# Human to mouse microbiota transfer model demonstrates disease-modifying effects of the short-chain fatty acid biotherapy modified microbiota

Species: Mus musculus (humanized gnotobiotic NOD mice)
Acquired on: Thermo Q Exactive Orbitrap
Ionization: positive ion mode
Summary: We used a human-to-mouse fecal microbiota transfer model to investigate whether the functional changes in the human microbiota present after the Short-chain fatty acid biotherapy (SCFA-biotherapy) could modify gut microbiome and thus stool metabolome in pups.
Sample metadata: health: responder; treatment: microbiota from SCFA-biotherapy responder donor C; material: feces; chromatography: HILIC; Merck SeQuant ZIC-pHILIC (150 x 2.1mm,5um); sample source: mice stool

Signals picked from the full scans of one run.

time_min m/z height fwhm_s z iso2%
10.28 371.1818 1.2e6 58 - -
10.29 222.0880 3.7e6 27 - -
10.29 406.1826 3.5e6 29 - -
10.29 229.1018 2.6e6 17 - -
10.29 375.1767 2.2e6 27 - -
10.29 110.0602 1.6e6 25 - -
10.29 245.1499 1.5e6 36 - -
10.31 274.0926 4.1e6 47 - -
10.31 223.0718 3.8e6 15 - -
10.31 199.0719 2.7e6 15 - -
10.31 182.0453 1.3e6 20 - -
10.31 184.1087 1.3e6 15 - -
10.32 296.1499 5.4e6 16 - -
10.32 178.0616 5.0e6 16 - -
10.32 248.1027 1.6e6 12 - -
10.32 491.2514 1.5e6 19 - -
10.32 206.0455 1.2e6 10 - -
10.32 354.1183 1.1e6 12 - -
10.34 218.0487 2.1e6 27 - -
10.35 212.1040 4.8e6 15 - -
10.35 366.2024 1.0e6 44 - -
10.37 196.0045 2.8e6 13 - -
10.37 157.0612 2.4e6 21 - -
10.37 321.1448 1.7e6 53 - -
10.37 178.1077 1.7e6 13 - -
10.37 322.1765 1.1e6 28 - -
10.38 309.1446 4.3e6 24 1 -
10.38 323.1235 3.3e6 32 - -
10.38 334.1919 2.9e6 15 - -
10.38 138.0188 1.8e6 11 - -
10.38 181.0977 1.7e6 18 - -
10.38 165.0762 1.7e6 14 - -
10.38 328.1247 1.5e6 18 - -
10.38 284.1613 1.3e6 11 - -
10.38 358.1119 1.2e6 78 - -
10.40 318.1183 1.3e6 22 - -
10.40 266.1751 1.3e6 33 - -
10.40 180.0660 1.3e6 36 - -
10.40 271.1656 1.1e6 7 - -
10.41 155.0455 2.0e6 14 - -
10.41 305.1167 1.6e6 15 - -
10.41 262.0929 1.1e6 12 - -
10.43 173.0925 2.8e6 18 - -
10.43 294.0958 2.4e6 18 - -
10.43 468.2540 1.9e6 15 - -
10.43 321.1065 1.8e6 18 - -
10.43 452.2131 1.5e6 25 - -
10.43 139.0618 1.1e6 12 - -
10.44 213.0874 5.2e6 23 - -
10.44 341.1706 2.4e6 21 - -
10.44 398.1442 2.3e6 26 - -
10.44 221.0926 1.8e6 39 - -
10.44 209.1291 1.7e6 18 - -
10.44 238.0703 1.2e6 19 - -
10.44 392.1837 1.1e6 14 - -
10.46 167.5995 5.8e6 15 - -
10.46 326.1828 2.6e6 17 - -
10.46 289.1190 1.9e6 14 - -
10.46 159.0656 1.5e6 39 - -
10.47 260.1610 5.5e6 15 1 -
10.47 130.0501 5.0e6 28 - -
10.47 375.2027 2.4e6 13 - -
10.47 306.1815 1.6e6 32 - -
10.47 282.1195 1.2e6 26 - -
10.47 131.0454 1.2e6 14 - -
10.49 239.1140 2.9e6 24 - -
10.49 401.1668 1.3e6 33 - -
10.49 336.1289 1.0e6 29 - -
10.50 86.0965 4.6e6 15 - -
10.50 322.1404 2.1e6 30 - -
10.50 312.1565 2.0e6 20 - -
10.50 265.0822 1.5e6 25 - -
10.50 179.0820 1.3e6 23 - -
10.50 219.1345 1.1e6 16 - -
10.50 369.1303 1.1e6 21 - -
10.50 145.0498 1.0e6 16 - -
10.50 258.2068 1.0e6 6 - -
10.52 188.1034 3.4e6 29 - -
10.52 189.1239 2.1e6 16 - -
10.52 551.1589 1.6e6 18 - -
10.52 229.0541 1.4e6 17 - -
10.53 314.1367 1.8e6 31 - -
10.53 132.0919 1.5e6 13 - -
10.53 316.1386 1.3e6 15 - -
10.53 215.1395 1.2e6 22 - -
10.55 289.0916 2.2e6 30 - -
10.55 92.1103 2.0e6 15 - -
10.55 335.1810 1.8e6 15 - -
10.55 388.1483 1.4e6 9 - -
10.55 203.0557 1.4e6 19 - -
10.55 214.0813 1.0e6 19 - -
10.56 370.1616 2.9e6 15 - -
10.56 456.2084 2.4e6 11 - -
10.56 152.0709 1.6e6 27 - -
10.56 325.1132 1.2e6 17 - -
10.56 196.6006 1.1e6 8 - -
10.58 353.1717 1.9e6 23 - -
10.58 132.0658 1.7e6 27 - -
10.58 801.1873 1.3e6 21 - -
10.58 169.0695 1.2e6 21 - -
10.58 391.1859 1.2e6 15 - -
10.58 370.2065 1.1e6 7 - -
10.59 220.0830 1.8e6 26 - -
10.59 299.2445 1.3e6 24 - -
10.59 556.1666 1.3e6 57 - -
10.59 164.0710 1.0e6 15 - -
10.61 236.1033 2.6e6 23 - -
10.61 437.2405 2.2e6 14 - -
10.61 165.1026 2.0e6 20 - -
10.61 348.1771 1.9e6 12 - -
10.61 250.0327 1.5e6 10 - -
10.61 310.1287 1.1e6 50 - -
10.61 380.1349 1.1e6 8 - -
10.61 124.0589 1.1e6 5 - -
10.62 146.0815 4.9e6 16 - -
10.62 256.1296 3.9e6 15 - -
10.62 320.1343 1.5e6 31 - -
10.62 170.0929 1.4e6 20 - -
10.62 420.1610 1.0e6 10 - -
10.64 156.0770 4.0e6 14 - -
10.64 378.1770 2.6e6 71 - -
10.64 359.1581 1.8e6 17 - -
10.64 392.1565 1.5e6 24 - -
10.64 410.1672 1.3e6 22 - -
10.64 215.1136 1.3e6 12 - -
10.65 227.1395 5.6e6 23 - -
10.65 325.1758 3.9e6 19 - -
10.65 206.0664 3.5e6 19 - -
10.65 355.2231 2.1e6 15 - -
10.65 206.0820 1.1e6 13 - -
10.67 314.1594 3.4e6 44 - -
10.67 233.1003 3.3e6 16 - -
10.67 354.1666 2.5e6 7 - -
10.67 207.0662 1.6e6 18 - -
10.67 172.0609 1.3e6 51 - -
10.67 316.1518 1.2e6 9 - -
10.67 614.1727 1.1e6 4 - -
10.67 432.2137 1.0e6 8 - -
10.68 186.1131 3.7e6 15 - -
10.68 194.1031 2.7e6 16 - -
10.68 341.1837 2.0e6 18 - -
10.68 266.1136 1.6e6 25 - -
10.68 349.1105 1.4e6 18 - -
10.68 597.1459 1.4e6 15 - -
10.70 211.1182 3.1e6 16 - -
10.70 197.0926 2.7e6 22 - -
10.70 231.0976 2.5e6 15 - -
10.70 211.0698 2.4e6 14 - -
10.70 312.1073 2.1e6 77 - -
10.70 280.0925 2.1e6 13 - -
10.70 368.1336 1.9e6 14 - -
10.70 406.2085 1.4e6 15 - -
10.70 113.0711 1.3e6 24 - -
10.70 310.1500 1.2e6 24 - -
10.70 144.0810 1.1e6 12 - -
10.71 256.1410 3.7e6 25 - -
10.71 246.1453 3.1e6 17 - -
10.71 240.0981 2.6e6 23 - -
10.71 277.0926 1.3e6 28 - -
10.71 250.1439 1.1e6 14 - -
10.71 222.1128 1.1e6 16 - -
10.73 217.0984 5.7e6 16 - -
10.73 181.0589 3.5e6 18 - -
10.73 208.0288 3.1e6 15 - -
10.73 329.1340 2.8e6 21 - -
10.73 208.0771 2.8e6 17 - -
10.73 201.0880 2.5e6 46 - -
10.73 115.0504 1.5e6 14 - -
10.73 382.1979 1.1e6 15 - -
10.73 388.1122 1.0e6 9 - -
10.73 126.0663 1.0e6 17 - -
10.74 220.1083 2.9e6 15 - -
10.74 243.1345 2.5e6 26 - -
10.74 129.0548 1.4e6 35 - -
10.74 192.0668 1.3e6 43 - -
10.74 299.0739 1.1e6 15 - -
10.74 92.0495 1.0e6 8 - -
10.76 254.1385 4.0e6 16 - -
10.76 233.1132 1.8e6 12 - -
10.76 188.1286 1.6e6 50 - -
10.77 148.0395 1.5e6 14 - -
10.77 356.1469 1.4e6 43 - -
10.77 352.1867 1.3e6 43 - -
10.77 414.1394 1.1e6 14 - -
10.77 316.1015 1.0e6 12 - -
10.79 184.0973 2.7e6 20 - -
10.79 146.0717 2.5e6 24 - -
10.79 263.1324 1.8e6 34 - -
10.79 353.1344 1.3e6 132 - -
10.79 306.1557 1.2e6 31 - -
10.80 272.1251 4.8e6 62 - -
10.80 300.1199 4.1e6 22 - -
10.80 368.1466 2.7e6 14 - -
10.80 537.1706 1.8e6 13 - -
10.80 415.1141 1.6e6 13 - -
10.80 246.0167 1.5e6 17 - -
10.80 116.0496 1.4e6 14 - -
10.80 329.0849 1.0e6 10 - -
10.82 252.0247 3.9e6 17 - -
10.82 196.0720 3.6e6 44 - -
10.82 244.1547 2.6e6 15 - -
10.82 234.0878 2.4e6 12 - -
10.82 144.0447 1.8e6 12 - -
10.82 190.0981 1.8e6 12 - -
10.82 453.2705 1.7e6 21 - -
10.82 270.1097 1.1e6 13 - -
10.83 191.0540 3.5e6 14 - -
10.83 214.1191 3.0e6 22 - -
10.83 265.1185 2.8e6 24 - -
10.83 134.0602 2.5e6 14 - -
10.83 298.0907 1.7e6 16 - -
10.83 138.0434 1.6e6 14 - -
10.83 217.1079 1.2e6 45 - -
10.85 280.1399 5.4e6 21 - -
10.85 227.1282 5.3e6 14 - -
10.85 327.1538 4.4e6 43 - -
10.85 498.1242 3.9e6 12 1 -
10.85 232.0819 2.9e6 28 - -
10.85 349.1522 2.2e6 17 - -
10.85 342.1555 1.4e6 22 - -
10.85 313.0523 1.3e6 13 - -
10.85 218.1135 1.3e6 38 - -
10.85 284.1614 1.3e6 18 - -
10.85 390.2032 1.2e6 11 - -
10.85 175.5810 1.1e6 7 - -
10.87 202.1191 3.7e6 19 - -
10.87 207.9785 1.0e6 10 - -
10.88 301.0898 5.4e6 50 1 -
10.88 324.1111 2.7e6 13 - -
10.88 559.1511 2.1e6 13 - -
10.88 260.1027 1.7e6 15 - -
10.88 348.1563 1.4e6 12 - -
10.88 326.1239 1.2e6 43 - -
10.88 249.1097 1.2e6 15 - -
10.88 250.0932 1.1e6 112 - -
10.88 382.1992 1.0e6 22 - -
10.90 175.0794 4.9e6 12 - -
10.90 288.1435 3.5e6 19 - -
10.90 373.1601 2.1e6 33 - -
10.90 330.1674 1.4e6 25 - -
10.90 421.1597 1.4e6 25 - -
10.90 385.1611 1.2e6 11 - -
10.90 245.0637 1.0e6 25 - -
10.90 390.1283 1.0e6 13 - -
10.90 476.3299 1.0e6 11 - -
10.90 305.1348 1.0e6 13 - -
10.91 225.0988 5.4e6 18 - -
10.91 213.0981 2.9e6 140 - -
10.91 360.1652 2.6e6 25 - -
10.91 248.1497 2.3e6 14 - -
10.91 222.0878 2.0e6 15 - -
10.93 187.0583 5.8e6 27 - -
10.93 266.0894 3.3e6 23 - -
10.93 305.1495 2.7e6 15 - -
10.93 300.1438 2.3e6 60 - -
10.93 341.1833 1.9e6 21 - -
10.93 142.0503 1.6e6 12 - -
10.93 258.1455 1.2e6 33 - -
10.93 239.1505 1.1e6 20 - -
10.94 399.1757 4.4e6 21 1 -
10.94 289.1122 2.6e6 23 - -
10.94 262.0925 2.5e6 30 - -
10.94 159.0635 1.5e6 25 - -
10.94 200.0543 1.2e6 20 - -
10.94 308.1232 1.1e6 6 - -
10.96 196.1085 4.2e6 15 - -
10.96 278.1133 3.0e6 12 - -
10.97 271.1288 3.2e6 68 - -
10.97 334.1763 3.0e6 17 - -
10.97 290.0869 2.0e6 18 - -
10.97 429.1722 1.2e6 13 - -
10.97 241.1550 1.0e6 22 - -
10.99 176.1286 4.2e6 23 - -
10.99 147.0655 2.5e6 28 - -
10.99 367.1506 1.4e6 92 - -
10.99 218.1392 1.1e6 41 - -
11.00 243.1230 4.9e6 48 - -
11.00 255.0975 2.0e6 21 - -
11.00 179.1071 2.0e6 14 - -
11.00 172.0721 1.4e6 17 - -
11.00 241.1297 1.3e6 15 - -
11.00 365.1354 1.1e6 23 - -
11.00 207.1026 1.1e6 11 - -
11.02 174.1241 3.7e6 16 - -
11.02 225.1125 3.6e6 15 - -
11.02 214.1080 3.6e6 26 1 -
11.02 265.1053 3.5e6 15 - -
11.03 228.0984 3.8e6 21 - -
11.03 297.1811 2.3e6 13 - -
11.03 100.0758 1.8e6 19 - -
11.03 92.1104 1.4e6 10 - -
11.05 375.1923 5.3e6 18 - -
11.05 148.0608 2.1e6 15 - -
11.05 331.0999 2.1e6 21 - -
11.05 359.1449 1.8e6 31 - -
11.05 384.1880 1.8e6 21 - -
11.05 199.0802 1.7e6 46 - -
11.05 255.1457 1.3e6 15 - -
11.05 406.1718 1.3e6 25 - -
11.05 175.0720 1.1e6 18 - -
11.06 278.0890 5.5e6 16 - -
11.06 119.0898 3.2e6 25 - -
11.06 311.1602 2.7e6 14 - -
11.06 86.0965 2.4e6 16 - -
11.08 178.0717 4.6e6 25 - -
11.08 211.1061 3.7e6 16 - -
11.08 214.0914 1.7e6 77 - -
11.08 344.1331 1.6e6 34 - -
11.08 223.0945 1.1e6 37 - -
11.09 236.0924 5.4e6 20 1 -
11.09 210.0766 4.4e6 41 - -
11.09 178.1078 2.7e6 39 - -
11.09 236.0671 2.1e6 15 - -
11.09 376.1944 1.5e6 18 - -
11.11 231.0858 1.4e6 30 - -
11.11 351.1548 1.2e6 75 - -
11.11 259.1135 1.0e6 15 - -
11.12 252.0869 4.0e6 20 - -
11.12 203.1396 2.2e6 15 - -
11.12 180.1160 1.1e6 15 - -
11.12 346.0918 1.0e6 17 - -
11.14 187.0718 3.4e6 17 - -
11.14 292.1654 2.5e6 16 - -
11.14 334.0924 2.3e6 16 - -
11.14 299.1727 1.6e6 16 - -
11.14 392.1666 1.6e6 21 - -
11.14 298.1503 1.5e6 24 - -
11.14 323.1607 1.3e6 35 - -
11.15 439.2554 2.8e6 15 - -
11.15 243.0980 2.0e6 21 - -
11.15 191.0489 1.9e6 17 - -
11.15 238.0822 1.7e6 18 - -
11.15 152.0708 1.5e6 23 - -
11.15 385.1606 1.2e6 17 - -
11.15 275.1603 1.0e6 34 - -
11.17 344.1500 4.1e6 12 - -
11.17 325.1384 3.4e6 30 - -
11.17 277.1036 1.6e6 47 - -
11.17 172.0973 1.6e6 36 - -
11.17 209.0924 1.6e6 57 - -
11.17 372.1806 1.3e6 16 - -
11.17 170.0929 1.1e6 15 - -
11.17 457.1121 1.0e6 12 - -
11.18 322.1764 1.7e6 17 - -
11.18 111.0919 1.1e6 20 - -
11.20 315.1560 2.0e6 15 - -
11.20 245.1863 1.4e6 15 - -
11.20 266.1603 1.4e6 26 - -
11.20 268.0422 1.0e6 12 - -
11.21 202.1081 5.0e6 55 - -
11.21 188.1033 4.5e6 19 - -
11.21 316.1521 1.2e6 38 - -
11.21 381.2024 1.1e6 15 - -
11.23 144.1022 3.5e6 17 - -
11.23 265.1551 2.5e6 15 - -
11.23 300.1060 1.3e6 24 - -
11.23 226.0151 1.2e6 16 - -
11.23 191.1031 1.2e6 25 - -
11.23 249.1239 1.1e6 28 - -
11.24 104.1069 2.7e6 14 - -
11.24 324.1924 1.5e6 24 - -
11.24 282.1087 1.3e6 52 - -
11.24 298.1142 1.2e6 56 - -
11.26 195.1135 2.7e6 14 - -
11.26 112.0507 2.6e6 15 - -
11.26 278.1500 1.8e6 32 - -
11.26 274.1284 1.8e6 33 - -
11.26 288.0879 1.5e6 19 - -
11.26 321.0757 1.4e6 14 - -
11.26 329.1710 1.3e6 72 - -
11.26 494.1798 1.2e6 11 - -
11.26 321.1447 1.1e6 19 - -
11.26 231.1068 1.0e6 11 - -
11.27 287.1627 1.8e6 10 - -
11.27 281.1617 1.5e6 15 - -
11.27 453.2724 1.2e6 17 - -
11.27 350.1375 1.1e6 25 - -
11.29 236.1289 2.8e6 15 - -
11.29 343.1986 2.6e6 18 - -
11.29 307.1278 1.1e6 8 - -
11.29 468.1715 1.1e6 32 - -
11.30 333.1153 4.1e6 12 - -
11.30 280.1659 2.7e6 14 - -
11.30 119.0553 1.5e6 11 - -
11.32 184.0470 1.5e6 14 - -
11.32 403.1838 1.3e6 14 - -
11.34 158.0928 5.7e6 15 - -
11.34 245.1612 3.6e6 14 - -
11.34 152.0543 2.8e6 13 - -
11.34 296.0743 2.7e6 15 - -
11.34 238.1291 2.1e6 21 - -
11.34 104.0529 1.9e6 13 - -
11.34 341.1712 1.7e6 20 - -
11.34 194.1182 1.5e6 99 - -
11.34 345.1309 1.3e6 32 - -
11.35 333.1551 2.9e6 15 - -
11.35 314.1721 2.3e6 16 - -
11.35 159.0656 1.0e6 12 - -
11.35 341.1480 1.0e6 8 - -
11.35 238.1187 1.0e6 17 - -
